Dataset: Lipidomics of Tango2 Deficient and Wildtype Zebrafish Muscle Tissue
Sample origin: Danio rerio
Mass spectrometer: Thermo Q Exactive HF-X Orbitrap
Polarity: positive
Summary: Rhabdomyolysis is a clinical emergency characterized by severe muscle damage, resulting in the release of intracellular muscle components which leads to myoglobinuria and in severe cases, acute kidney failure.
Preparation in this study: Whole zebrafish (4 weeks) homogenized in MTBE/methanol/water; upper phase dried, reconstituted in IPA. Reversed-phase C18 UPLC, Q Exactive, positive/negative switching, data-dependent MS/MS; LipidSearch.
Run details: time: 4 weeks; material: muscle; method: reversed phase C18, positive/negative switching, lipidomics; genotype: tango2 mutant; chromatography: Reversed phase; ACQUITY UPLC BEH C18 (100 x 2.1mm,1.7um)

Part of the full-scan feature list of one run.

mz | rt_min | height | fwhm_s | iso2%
1309.437 | 7.53 | 9.6e5 | 13 | 49
413.266 | 7.53 | 9.0e5 | 31 | -
1228.494 | 7.53 | 7.1e5 | 11 | -
376.313 | 7.53 | 5.8e5 | 7 | -
1032.470 | 7.56 | 9.0e5 | 11 | 37
1330.536 | 7.56 | 8.6e5 | 13 | -
1344.533 | 7.56 | 7.3e5 | 10 | -
1003.455 | 7.56 | 6.4e5 | 13 | -
442.301 | 7.58 | 6.6e5 | 30 | -
364.357 | 7.58 | 6.6e5 | 10 | -
455.313 | 7.58 | 6.0e5 | 22 | -
567.324 | 7.60 | 8.5e5 | 10 | -
645.369 | 7.60 | 6.4e5 | 10 | -
511.261 | 7.60 | 4.8e5 | 7 | -
623.386 | 7.63 | 3.9e6 | 10 | -
514.535 | 7.63 | 1.1e6 | 12 | -
493.350 | 7.63 | 8.3e5 | 31 | -
326.342 | 7.63 | 7.7e5 | 10 | -
210.185 | 7.68 | 5.9e5 | 14 | -
547.521 | 7.70 | 7.0e6 | 10 | 8
554.442 | 7.70 | 2.1e6 | 9 | -
571.540 | 7.70 | 1.2e6 | 10 | -
234.204 | 7.70 | 1.1e6 | 13 | -
530.494 | 7.70 | 7.6e5 | 9 | -
587.511 | 7.70 | 7.5e5 | 10 | -
595.318 | 7.70 | 4.7e5 | 7 | -
651.382 | 7.73 | 1.5e6 | 10 | -
530.376 | 7.73 | 1.4e6 | 10 | -
553.895 | 7.73 | 1.0e6 | 12 | -
1500.627 | 7.75 | 5.0e6 | 10 | 58
810.543 | 7.75 | 1.4e6 | 10 | -
368.235 | 7.75 | 1.3e6 | 10 | -
1106.783 | 7.75 | 7.5e5 | 12 | -
814.538 | 7.75 | 5.4e5 | 9 | -
353.212 | 7.75 | 5.2e5 | 9 | -
382.405 | 7.77 | 7.1e5 | 12 | -
751.620 | 7.80 | 2.8e6 | 9 | -
826.596 | 7.80 | 2.5e6 | 12 | 15
400.415 | 7.80 | 7.7e5 | 12 | -
647.512 | 7.80 | 6.5e5 | 9 | -
705.492 | 7.80 | 5.3e5 | 13 | -
876.554 | 7.80 | 4.8e5 | 6 | -
824.521 | 7.82 | 1.1e6 | 10 | -
501.391 | 7.82 | 9.3e5 | 9 | -
426.810 | 7.82 | 6.1e5 | 13 | -
697.422 | 7.82 | 5.0e5 | 10 | -
852.612 | 7.85 | 3.1e6 | 10 | 17
726.507 | 7.85 | 1.1e6 | 14 | -
784.492 | 7.87 | 5.8e5 | 13 | -
621.488 | 7.87 | 5.3e5 | 7 | -
1021.423 | 7.89 | 1.4e6 | 11 | -
366.374 | 7.89 | 1.2e6 | 10 | -
396.457 | 7.92 | 1.3e6 | 10 | -
843.474 | 7.92 | 6.6e5 | 7 | -
727.511 | 7.92 | 5.3e5 | 14 | -
703.385 | 7.94 | 9.3e5 | 7 | -
850.597 | 7.94 | 4.9e5 | 44 | -
816.496 | 7.96 | 7.1e5 | 8 | -
840.554 | 7.96 | 5.8e5 | 8 | -
1441.746 | 7.96 | 5.0e5 | 7 | -
1357.369 | 7.96 | 4.8e5 | 37 | -
800.521 | 7.99 | 4.0e6 | 10 | -
874.537 | 7.99 | 3.7e6 | 8 | 24
784.548 | 7.99 | 1.7e6 | 13 | -
868.587 | 7.99 | 5.9e5 | 10 | -
687.413 | 8.01 | 3.9e6 | 11 | 12
609.371 | 8.01 | 2.6e6 | 8 | -
723.486 | 8.01 | 1.8e6 | 10 | -
715.410 | 8.01 | 1.6e6 | 10 | -
858.563 | 8.01 | 1.6e6 | 8 | -
738.487 | 8.01 | 9.7e5 | 8 | -
731.499 | 8.01 | 8.9e5 | 10 | -
766.554 | 8.01 | 8.1e5 | 10 | -
890.510 | 8.01 | 7.8e5 | 8 | -
709.471 | 8.01 | 7.3e5 | 8 | -
725.516 | 8.01 | 6.8e5 | 7 | -
724.506 | 8.01 | 6.5e5 | 8 | -
671.442 | 8.01 | 6.0e5 | 13 | -
774.564 | 8.01 | 4.8e5 | 14 | -
352.357 | 8.04 | 1.3e6 | 10 | -
218.879 | 8.04 | 1.1e6 | 8 | -
553.308 | 8.04 | 8.7e5 | 7 | -
694.431 | 8.04 | 8.3e5 | 14 | -
760.492 | 8.04 | 5.9e5 | 8 | -
435.345 | 8.04 | 4.8e5 | 10 | -
625.366 | 8.06 | 7.7e6 | 10 | 8
703.413 | 8.06 | 4.9e6 | 10 | 11
719.384 | 8.06 | 2.9e6 | 10 | 15
739.482 | 8.06 | 2.8e6 | 10 | -
698.455 | 8.06 | 2.2e6 | 10 | -
569.303 | 8.06 | 2.1e6 | 10 | -
741.483 | 8.06 | 1.8e6 | 8 | -
754.482 | 8.06 | 1.7e6 | 8 | -
326.342 | 8.06 | 9.6e5 | 8 | -
513.241 | 8.06 | 7.6e5 | 8 | -
577.520 | 8.06 | 6.2e5 | 40 | -
768.531 | 8.06 | 6.0e5 | 10 | -
369.089 | 8.06 | 4.6e5 | 11 | -
687.441 | 8.08 | 1.5e6 | 6 | -
725.464 | 8.08 | 1.0e6 | 7 | -
517.903 | 8.08 | 6.2e5 | 7 | -
832.548 | 8.11 | 2.1e6 | 10 | -
547.522 | 8.11 | 1.2e6 | 8 | -
358.311 | 8.11 | 6.7e5 | 21 | -
810.564 | 8.11 | 5.8e5 | 11 | -
1034.799 | 8.11 | 5.1e5 | 8 | -
693.428 | 8.13 | 1.5e6 | 14 | -
340.358 | 8.13 | 1.3e6 | 8 | -
679.576 | 8.13 | 7.2e5 | 17 | -
609.334 | 8.13 | 6.8e5 | 7 | -
368.352 | 8.15 | 6.9e6 | 10 | -
639.583 | 8.15 | 3.7e6 | 23 | -
311.294 | 8.15 | 2.5e6 | 10 | -
665.397 | 8.15 | 2.1e6 | 10 | -
1501.631 | 8.15 | 1.9e6 | 13 | 20
898.596 | 8.15 | 1.8e6 | 11 | -
837.620 | 8.15 | 1.3e6 | 10 | -
469.329 | 8.15 | 9.1e5 | 46 | -
449.802 | 8.15 | 8.0e5 | 7 | -
394.368 | 8.15 | 5.1e5 | 7 | -
641.590 | 8.15 | 4.7e5 | 20 | -
620.618 | 8.15 | 4.6e5 | 18 | -
657.593 | 8.18 | 2.4e6 | 23 | -
637.624 | 8.18 | 1.2e6 | 20 | -
722.456 | 8.18 | 6.4e5 | 7 | -
575.503 | 8.18 | 6.0e5 | 20 | -
593.340 | 8.20 | 5.7e6 | 10 | -
537.277 | 8.20 | 3.3e6 | 11 | -
764.523 | 8.20 | 1.4e6 | 11 | -
481.214 | 8.20 | 1.2e6 | 15 | -
1598.629 | 8.20 | 7.2e5 | 7 | -
672.388 | 8.20 | 7.0e5 | 15 | -
687.358 | 8.20 | 6.7e5 | 13 | -
709.458 | 8.20 | 6.7e5 | 6 | -
359.028 | 8.20 | 5.7e5 | 50 | -
717.427 | 8.22 | 6.8e6 | 10 | 11
591.360 | 8.22 | 6.4e6 | 10 | 10
850.536 | 8.22 | 4.0e6 | 10 | -
677.433 | 8.22 | 3.4e6 | 10 | -
535.297 | 8.22 | 2.5e6 | 8 | -
670.412 | 8.22 | 2.3e6 | 11 | -
621.370 | 8.22 | 2.0e6 | 8 | -
834.561 | 8.22 | 1.7e6 | 10 | -
1584.627 | 8.22 | 1.5e6 | 18 | -
669.405 | 8.22 | 1.4e6 | 11 | -
1548.557 | 8.22 | 1.0e6 | 11 | -
1563.530 | 8.22 | 9.5e5 | 19 | 42
633.406 | 8.22 | 7.7e5 | 8 | -
1583.627 | 8.22 | 7.7e5 | 17 | -
694.459 | 8.22 | 6.8e5 | 10 | -
686.385 | 8.22 | 6.2e5 | 8 | -
701.453 | 8.22 | 5.9e5 | 6 | -
515.482 | 8.22 | 4.6e5 | 25 | -
669.488 | 8.25 | 5.7e6 | 8 | 12
753.496 | 8.25 | 5.3e6 | 11 | 67
733.400 | 8.25 | 5.2e6 | 12 | 16
429.373 | 8.25 | 4.2e6 | 8 | -
796.564 | 8.25 | 2.8e6 | 11 | -
768.497 | 8.25 | 2.7e6 | 10 | 30
978.761 | 8.25 | 2.5e6 | 11 | 32
782.547 | 8.25 | 2.2e6 | 10 | -
794.548 | 8.25 | 1.6e6 | 14 | -
294.160 | 8.25 | 1.6e6 | 269 | -
647.503 | 8.25 | 1.5e6 | 8 | -
453.391 | 8.25 | 1.4e6 | 8 | -
512.468 | 8.25 | 1.4e6 | 10 | -
466.535 | 8.25 | 1.2e6 | 11 | -
866.511 | 8.25 | 7.6e5 | 8 | -
565.308 | 8.25 | 6.9e5 | 7 | -
268.978 | 8.25 | 5.9e5 | 51 | -
1570.616 | 8.25 | 5.5e5 | 7 | -
421.329 | 8.25 | 5.3e5 | 18 | -
704.633 | 8.25 | 5.3e5 | 51 | -
405.355 | 8.25 | 5.3e5 | 8 | -
469.366 | 8.25 | 5.2e5 | 7 | -
712.470 | 8.27 | 5.3e6 | 10 | 13
1235.490 | 8.27 | 2.4e6 | 22 | -
736.529 | 8.27 | 2.2e6 | 10 | -
808.548 | 8.27 | 1.5e6 | 10 | -
726.508 | 8.27 | 1.3e6 | 10 | -
1286.564 | 8.27 | 1.2e6 | 22 | -
832.490 | 8.27 | 1.2e6 | 11 | -
812.582 | 8.27 | 9.1e5 | 10 | -
664.421 | 8.27 | 5.6e5 | 21 | -
329.157 | 8.27 | 4.9e5 | 51 | -
639.381 | 8.29 | 7.5e6 | 10 | 10
1251.467 | 8.29 | 3.3e6 | 19 | -
1272.563 | 8.29 | 2.7e6 | 23 | 33
583.318 | 8.29 | 2.3e6 | 10 | -
1253.473 | 8.29 | 1.6e6 | 17 | -
584.422 | 8.29 | 1.3e6 | 8 | -
479.482 | 8.29 | 1.2e6 | 11 | -
537.313 | 8.29 | 8.2e5 | 59 | -
1586.632 | 8.29 | 7.4e5 | 19 | -
671.560 | 8.29 | 5.7e5 | 5 | -
597.488 | 8.29 | 5.5e5 | 10 | -
707.447 | 8.29 | 5.0e5 | 8 | -
983.716 | 8.29 | 4.6e5 | 8 | -
251.047 | 8.31 | 1.2e6 | 30 | -
1257.549 | 8.31 | 1.1e6 | 18 | 65
327.078 | 8.31 | 9.8e5 | 33 | -
600.465 | 8.31 | 6.2e5 | 18 | -
363.172 | 8.31 | 5.9e5 | 17 | -
1236.496 | 8.34 | 2.3e6 | 21 | -
902.495 | 8.34 | 2.0e6 | 33 | -
1287.567 | 8.34 | 1.1e6 | 15 | -
605.418 | 8.34 | 1.0e6 | 10 | -
623.386 | 8.36 | 8.8e6 | 17 | 8
701.430 | 8.36 | 8.0e6 | 10 | 17
866.570 | 8.36 | 5.5e6 | 8 | 15
737.502 | 8.36 | 4.4e6 | 8 | 105
567.324 | 8.36 | 3.3e6 | 10 | -
696.475 | 8.36 | 3.2e6 | 8 | -
685.457 | 8.36 | 2.2e6 | 11 | -
511.261 | 8.36 | 1.8e6 | 10 | -
723.487 | 8.36 | 1.6e6 | 8 | -
886.375 | 8.36 | 1.5e6 | 8 | -
495.266 | 8.36 | 1.3e6 | 8 | -
612.309 | 8.36 | 8.8e5 | 5 | -
750.521 | 8.36 | 8.7e5 | 11 | -
713.675 | 8.36 | 8.1e5 | 18 | -
729.648 | 8.36 | 7.5e5 | 31 | -
1547.555 | 8.36 | 7.4e5 | 12 | -
439.203 | 8.36 | 7.1e5 | 7 | -
358.310 | 8.36 | 6.8e5 | 28 | -
916.527 | 8.38 | 5.4e6 | 7 | 27
639.583 | 8.38 | 5.0e6 | 28 | -
846.563 | 8.38 | 4.4e6 | 8 | 17
717.403 | 8.38 | 3.9e6 | 8 | -
396.420 | 8.38 | 3.5e6 | 10 | -
414.431 | 8.38 | 3.4e6 | 10 | -
740.521 | 8.38 | 3.3e6 | 11 | -
549.313 | 8.38 | 3.3e6 | 8 | -
1252.471 | 8.38 | 3.2e6 | 17 | -
1754.722 | 8.38 | 2.9e6 | 14 | 88
668.371 | 8.38 | 2.6e6 | 8 | -
1148.472 | 8.38 | 2.3e6 | 11 | -
607.391 | 8.38 | 1.9e6 | 10 | -
551.330 | 8.38 | 1.7e6 | 10 | -
493.250 | 8.38 | 1.4e6 | 8 | -
637.625 | 8.38 | 1.4e6 | 25 | -
218.872 | 8.38 | 1.2e6 | 7 | -
1271.563 | 8.38 | 1.2e6 | 15 | -
531.514 | 8.38 | 1.0e6 | 11 | -
201.196 | 8.38 | 7.4e5 | 103 | -
924.476 | 8.38 | 7.2e5 | 19 | -
437.188 | 8.38 | 5.7e5 | 7 | -
605.376 | 8.40 | 5.7e6 | 10 | -
1756.134 | 8.40 | 2.7e6 | 4 | -
218.876 | 8.40 | 2.1e6 | 22 | -
619.614 | 8.40 | 1.5e6 | 21 | -
841.476 | 8.40 | 1.5e6 | 7 | -
903.498 | 8.40 | 1.3e6 | 29 | -
710.455 | 8.40 | 1.1e6 | 5 | -
751.481 | 8.40 | 1.0e6 | 7 | -
447.346 | 8.40 | 8.8e5 | 69 | -
641.589 | 8.40 | 8.4e5 | 25 | -
503.108 | 8.40 | 7.2e5 | 121 | -
549.524 | 8.40 | 7.0e5 | 23 | -
227.139 | 8.40 | 5.7e5 | 325 | -
834.240 | 8.40 | 5.6e5 | 68 | -
948.720 | 8.40 | 5.2e5 | 65 | -
284.331 | 8.40 | 5.0e5 | 62 | -
1728.463 | 8.40 | 4.8e5 | 15 | -
657.593 | 8.43 | 2.5e6 | 26 | -
1282.352 | 8.43 | 8.4e5 | 140 | -
679.575 | 8.43 | 8.3e5 | 17 | -
760.674 | 8.43 | 7.6e5 | 40 | -
273.121 | 8.43 | 6.5e5 | 102 | -
297.298 | 8.43 | 4.9e5 | 28 | -
850.575 | 8.45 | 9.8e5 | 6 | -
877.556 | 8.45 | 8.4e5 | 10 | -
293.085 | 8.45 | 5.0e5 | 25 | -
786.507 | 8.47 | 4.9e6 | 12 | -
645.488 | 8.47 | 2.6e6 | 12 | -
640.586 | 8.47 | 2.2e6 | 29 | -
531.475 | 8.47 | 9.8e5 | 18 | -
886.521 | 8.47 | 9.0e5 | 41 | -
812.561 | 8.47 | 8.0e5 | 18 | -
702.508 | 8.50 | 7.0e5 | 50 | -
992.746 | 8.50 | 5.4e5 | 10 | -
704.631 | 8.50 | 5.2e5 | 30 | -
1521.972 | 8.50 | 4.8e5 | 10 | -
776.521 | 8.52 | 1.3e6 | 10 | -
842.510 | 8.52 | 1.2e6 | 6 | -
475.297 | 8.52 | 7.8e5 | 12 | -
687.357 | 8.52 | 5.9e5 | 7 | -
826.536 | 8.54 | 6.4e6 | 10 | -
703.410 | 8.54 | 6.4e6 | 8 | 10
719.383 | 8.54 | 3.5e6 | 8 | -
671.384 | 8.54 | 1.9e6 | 8 | -
600.557 | 8.54 | 5.9e5 | 10 | -
725.468 | 8.54 | 5.1e5 | 14 | -
591.360 | 8.57 | 8.8e6 | 10 | 10
653.441 | 8.57 | 7.1e6 | 7 | -
623.386 | 8.57 | 6.5e6 | 8 | -
663.418 | 8.57 | 5.3e6 | 10 | -
535.297 | 8.57 | 3.4e6 | 10 | -
739.480 | 8.57 | 3.3e6 | 8 | -
670.468 | 8.57 | 2.2e6 | 8 | -
850.597 | 8.57 | 1.6e6 | 7 | -
479.234 | 8.57 | 1.6e6 | 5 | -
822.564 | 8.57 | 1.6e6 | 19 | -
769.538 | 8.57 | 8.9e5 | 12 | -
620.617 | 8.57 | 6.6e5 | 14 | -
254.248 | 8.57 | 6.5e5 | 30 | -
695.409 | 8.59 | 3.9e6 | 5 | -
824.523 | 8.59 | 1.4e6 | 8 | -
691.539 | 8.59 | 1.2e6 | 8 | -
365.106 | 8.59 | 1.1e6 | 88 | -
682.598 | 8.59 | 8.8e5 | 225 | -
784.550 | 8.59 | 8.8e5 | 21 | -
537.277 | 8.59 | 7.6e5 | 5 | -
601.557 | 8.59 | 6.7e5 | 10 | -
1948.521 | 8.59 | 4.9e5 | 26 | -
209.154 | 8.59 | 4.7e5 | 7 | -
356.070 | 8.59 | 4.6e5 | 80 | -
842.532 | 8.61 | 7.3e6 | 10 | 16
372.381 | 8.61 | 5.9e6 | 10 | -
623.503 | 8.61 | 4.4e6 | 12 | -
349.346 | 8.61 | 4.1e6 | 8 | -
731.739 | 8.61 | 3.5e6 | 5 | -
750.544 | 8.61 | 3.5e6 | 10 | -
864.513 | 8.61 | 3.1e6 | 10 | 15
355.284 | 8.61 | 2.4e6 | 22 | -
597.488 | 8.61 | 2.3e6 | 8 | -
1716.024 | 8.61 | 2.0e6 | 7 | 70
999.433 | 8.61 | 1.2e6 | 10 | -
331.336 | 8.61 | 1.2e6 | 5 | -
354.279 | 8.61 | 9.4e5 | 7 | -
896.461 | 8.61 | 8.4e5 | 7 | -
815.462 | 8.61 | 8.3e5 | 7 | -
310.310 | 8.61 | 7.0e5 | 7 | -
850.251 | 8.61 | 6.4e5 | 32 | -
683.503 | 8.61 | 6.3e5 | 5 | -
321.081 | 8.61 | 6.3e5 | 68 | -
964.715 | 8.61 | 6.2e5 | 14 | -
794.570 | 8.63 | 6.3e6 | 10 | 21
705.723 | 8.63 | 6.0e6 | 7 | -
874.478 | 8.63 | 5.4e6 | 8 | 20
1694.020 | 8.63 | 2.2e6 | 7 | -
327.253 | 8.63 | 1.6e6 | 21 | -
1678.049 | 8.63 | 1.5e6 | 7 | -
426.322 | 8.63 | 1.2e6 | 12 | -
892.444 | 8.63 | 9.6e5 | 8 | -
931.446 | 8.63 | 9.6e5 | 5 | -
385.274 | 8.63 | 9.3e5 | 7 | -
608.465 | 8.63 | 9.1e5 | 7 | -
848.539 | 8.63 | 7.3e5 | 5 | -
300.290 | 8.63 | 6.4e5 | 26 | -
360.311 | 8.63 | 6.1e5 | 55 | -
1737.996 | 8.63 | 5.7e5 | 5 | -
341.109 | 8.63 | 4.6e5 | 18 | -
679.708 | 8.66 | 5.3e6 | 8 | -
800.522 | 8.66 | 2.2e6 | 10 | -
861.581 | 8.66 | 1.3e6 | 12 | -
381.384 | 8.66 | 1.2e6 | 10 | -
1616.066 | 8.66 | 1.1e6 | 5 | -
870.601 | 8.66 | 9.1e5 | 5 | -
677.692 | 8.66 | 7.8e5 | 5 | -
400.415 | 8.66 | 7.4e5 | 7 | -
1067.420 | 8.66 | 7.4e5 | 7 | -
876.552 | 8.68 | 4.8e6 | 10 | -
346.366 | 8.68 | 3.8e6 | 8 | -
818.512 | 8.68 | 1.5e6 | 7 | -
387.392 | 8.68 | 1.4e6 | 7 | -
892.526 | 8.68 | 9.9e5 | 8 | -
283.263 | 8.68 | 7.3e5 | 76 | -
344.350 | 8.68 | 6.6e5 | 11 | -
821.589 | 8.68 | 6.6e5 | 6 | -
226.217 | 8.68 | 5.2e5 | 26 | -
758.223 | 8.68 | 4.8e5 | 23 | -
802.536 | 8.70 | 8.6e6 | 8 | -
677.433 | 8.70 | 4.7e6 | 10 | -
812.523 | 8.70 | 3.8e6 | 10 | -
786.562 | 8.70 | 3.0e6 | 10 | -
671.503 | 8.70 | 2.5e6 | 8 | -
902.568 | 8.70 | 1.9e6 | 7 | -
516.426 | 8.70 | 1.7e6 | 21 | -
521.382 | 8.70 | 1.4e6 | 33 | -
607.433 | 8.70 | 1.1e6 | 6 | -
512.504 | 8.70 | 9.1e5 | 54 | -
585.452 | 8.70 | 6.5e5 | 6 | -
785.555 | 8.70 | 6.1e5 | 15 | -
497.384 | 8.70 | 4.8e5 | 7 | -
707.443 | 8.73 | 4.2e6 | 8 | -
814.576 | 8.73 | 1.4e6 | 7 | -
695.445 | 8.73 | 1.2e6 | 11 | -
621.371 | 8.73 | 9.1e5 | 12 | -
651.381 | 8.73 | 6.6e5 | 6 | -
724.470 | 8.73 | 6.5e5 | 6 | -
599.504 | 8.75 | 3.2e6 | 14 | -
661.439 | 8.75 | 2.6e6 | 19 | -
1276.021 | 8.75 | 2.3e6 | 22 | -
287.137 | 8.75 | 1.3e6 | 288 | -
789.562 | 8.75 | 9.6e5 | 6 | -
900.611 | 8.75 | 7.0e5 | 8 | -
762.508 | 8.77 | 5.0e6 | 8 | -
621.488 | 8.77 | 2.7e6 | 10 | -
834.565 | 8.77 | 1.6e6 | 14 | -
